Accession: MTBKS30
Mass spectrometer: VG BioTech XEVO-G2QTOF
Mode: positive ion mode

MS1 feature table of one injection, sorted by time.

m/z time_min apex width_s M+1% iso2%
223.985 10.36 2.5e2 1 - -
132.531 10.36 1.5e2 1 - -
223.993 10.36 2.3e2 4 - -
190.957 10.36 1.5e2 2 - -
281.249 10.36 1.4e2 3 - -
142.123 10.37 3.5e2 5 - -
130.045 10.37 2.3e2 2 - -
163.041 10.37 1.6e2 3 - -
171.148 10.37 1.3e2 2 - -
182.957 10.37 1.2e2 2 - -
148.060 10.37 2.1e2 5 - -
186.980 10.37 3.2e2 9 - -
321.224 10.37 1.4e2 2 - -
174.957 10.37 1.2e2 2 - -
190.954 10.38 1.5e2 1 - -
279.236 10.38 1.2e2 2 - -
156.989 10.38 1.9e2 5 - -
284.910 10.38 1.7e2 4 - -
182.985 10.38 1.2e2 3 - -
195.996 10.39 1.5e2 2 - -
178.987 10.39 1.2e2 1 - -
101.072 10.39 1.3e2 4 - -
182.963 10.40 2.4e2 5 - -
94.044 10.40 1.8e2 4 - -
128.107 10.40 1.5e2 2 - -
132.531 10.40 1.3e2 4 - -
160.982 10.40 1.4e2 1 - -
284.915 10.41 1.8e2 3 - -
160.096 10.41 1.7e2 5 - -
147.931 10.41 1.6e2 11 - -
255.229 10.41 1.5e2 6 - -
188.961 10.41 1.4e2 2 - -
163.039 10.45 2.0e2 3 - -
449.104 10.45 1.2e2 4 34 -
149.932 10.45 1.8e2 9 - -
101.071 10.46 1.5e2 1 - -
195.992 10.46 1.5e2 1 - -
255.237 10.46 1.3e2 1 - -
301.210 10.47 1.7e2 2 - -
255.209 10.47 3.1e2 4 - -
173.132 10.47 1.9e2 1 - -
141.980 10.48 2.6e2 2 - -
89.506 10.48 1.3e2 2 - -
130.053 10.48 2.3e2 1 - -
131.531 10.48 2.0e2 2 - -
148.058 10.48 1.8e2 5 - -
224.992 10.48 1.2e2 3 - -
91.506 10.49 1.5e2 2 - -
284.265 10.49 1.5e2 1 - -
255.215 10.49 2.3e2 2 - -
255.227 10.49 1.9e2 3 - -
267.259 10.49 1.5e2 2 - -
101.070 10.49 1.3e2 1 - -
114.019 10.49 1.2e2 2 - -
140.994 10.50 2.6e2 3 - -
188.957 10.50 1.9e2 3 - -
178.991 10.50 1.3e2 2 - -
85.075 10.50 1.3e2 2 - -
149.022 10.50 1.2e2 3 - -
140.999 10.50 1.2e2 2 - -
284.908 10.51 2.7e2 1 - -
147.075 10.51 1.5e2 4 - -
190.960 10.51 1.4e2 5 - -
267.265 10.51 1.8e2 3 - -
354.931 10.52 1.1e2 2 - -
91.502 10.52 2.2e2 3 - -
255.240 10.52 1.2e2 1 - -
188.961 10.53 1.6e2 2 - -
91.498 10.53 1.3e2 2 - -
224.163 10.54 2.0e2 1 - -
163.038 10.54 1.5e2 2 - -
85.076 10.54 1.3e2 3 - -
158.987 10.54 1.3e2 1 - -
279.231 10.54 1.7e2 2 - -
147.929 10.55 1.2e2 1 - -
297.236 10.55 1.2e2 5 - -
91.505 10.55 3.1e2 2 - -
182.961 10.56 2.3e2 6 - -
109.519 10.56 1.7e2 1 - -
265.251 10.56 1.2e2 3 - -
140.996 10.56 2.6e2 6 - -
111.116 10.56 1.6e2 5 - -
256.914 10.57 1.2e2 3 - -
163.041 10.58 1.5e2 5 - -
188.957 10.58 1.4e2 1 - -
165.980 10.58 1.2e2 5 - -
141.983 10.58 2.6e2 8 - -
171.147 10.58 1.4e2 4 - -
279.232 10.59 2.1e2 3 - -
91.501 10.59 2.0e2 4 - -
158.984 10.59 1.2e2 3 - -
89.505 10.62 1.8e2 4 - -
282.908 10.62 1.2e2 3 - -
167.999 10.62 1.6e2 1 - -
286.905 10.63 1.3e2 3 - -
224.990 10.63 1.1e2 3 - -
284.909 10.63 2.0e2 2 - -
160.982 10.63 1.6e2 4 - -
114.016 10.63 1.1e2 4 - -
113.016 10.63 3.3e2 6 - -
182.983 10.63 1.5e2 2 - -
156.988 10.63 1.5e2 1 - -
149.931 10.65 1.5e2 1 - -
190.957 10.65 1.3e2 3 - -
102.033 10.65 1.2e2 2 - -
109.520 10.65 1.2e2 3 - -
110.520 10.65 1.1e2 2 - -
255.230 10.66 2.1e2 2 - -
130.053 10.66 1.2e2 1 - -
186.985 10.66 1.6e2 2 - -
109.524 10.66 1.3e2 3 - -
265.255 10.66 1.2e2 2 - -
132.528 10.68 1.6e2 2 - -
265.250 10.68 1.3e2 1 - -
255.235 10.68 1.3e2 1 - -
165.985 10.69 1.5e2 3 - -
182.964 10.69 1.8e2 2 - -
158.959 10.69 1.3e2 2 - -
109.521 10.69 1.2e2 2 - -
158.116 10.70 1.3e2 2 - -
195.995 10.70 1.6e2 1 - -
186.984 10.70 2.8e2 2 - -
255.233 10.70 1.8e2 1 - -
143.960 10.70 1.2e2 2 - -
140.993 10.71 2.4e2 3 - -
185.988 10.72 1.4e2 2 - -
284.271 10.72 1.3e2 2 - -
186.980 10.73 3.3e2 4 - -
156.991 10.73 1.8e2 6 - -
130.047 10.73 1.8e2 1 - -
190.956 10.74 2.4e2 4 - -
165.981 10.74 2.3e2 1 - -
286.902 10.74 1.2e2 4 - -
165.989 10.74 1.1e2 1 - -
91.009 10.75 1.7e2 2 - -
158.116 10.75 1.2e2 3 - -
141.960 10.75 1.2e2 3 - -
354.413 10.76 1.3e2 6 - -
91.502 10.76 3.1e2 3 - -
131.534 10.76 3.1e2 6 - -
130.049 10.76 2.4e2 2 - -
110.521 10.76 1.6e2 2 - -
128.105 10.76 1.4e2 6 - -
282.912 10.76 1.8e2 2 - -
101.069 10.76 1.5e2 5 - -
223.992 10.79 1.7e2 3 - -
182.982 10.79 1.5e2 2 - -
148.059 10.79 1.2e2 3 - -
89.507 10.79 1.6e2 4 - -
225.167 10.80 1.5e2 2 - -
149.930 10.81 1.9e2 3 - -
407.332 10.82 1.2e2 1 - -
284.262 10.82 2.5e2 1 - -
184.980 10.83 1.3e2 1 - -
363.316 10.83 1.4e2 3 - -
377.316 10.83 1.5e2 1 - -
144.979 10.83 1.2e2 2 - -
407.338 10.83 1.2e2 1 - -
241.881 10.83 1.2e2 2 - -
163.040 10.84 1.5e2 4 - -
279.236 10.84 1.8e2 3 - -
298.246 10.85 1.4e2 13 - -
466.402 10.85 1.2e2 2 - -
89.507 10.86 2.7e2 1 - -
223.984 10.86 1.4e2 3 - -
301.223 10.86 1.2e2 3 - -
182.964 10.86 1.8e2 2 - -
251.047 10.86 1.5e2 3 - -
263.243 10.86 1.4e2 3 - -
247.244 10.86 1.3e2 2 - -
111.117 10.86 1.1e2 13 - -
570.454 10.87 2.3e2 6 - -
526.432 10.87 1.7e2 3 - -
438.368 10.88 2.6e2 5 - -
510.413 10.88 1.3e2 3 - -
381.238 10.88 1.2e2 3 - -
137.132 10.88 1.2e2 18 - -
153.127 10.89 3.5e2 10 - -
465.376 10.89 3.3e2 2 - -
109.523 10.89 3.3e2 3 - -
570.469 10.89 2.4e2 6 - -
123.117 10.89 1.6e2 9 - -
509.396 10.89 1.5e2 7 - -
466.413 10.89 1.3e2 10 - -
284.903 10.89 1.2e2 6 - -
95.088 10.89 1.2e2 2 - -
154.991 10.90 2.5e2 6 - -
658.508 10.90 2.2e2 9 - -
171.143 10.90 2.1e2 4 - -
223.987 10.91 3.3e2 14 - -
227.203 10.91 2.6e2 5 - -
679.449 10.91 2.3e2 9 - -
591.380 10.91 2.2e2 10 - -
518.365 10.91 1.9e2 7 - -
282.278 10.91 1.8e2 7 - -
109.101 10.91 1.5e2 7 - -
510.434 10.91 1.3e2 4 - -
253.220 10.91 1.2e2 8 - -
255.232 10.92 3.4e2 13 - -
635.413 10.92 2.4e2 8 44 -
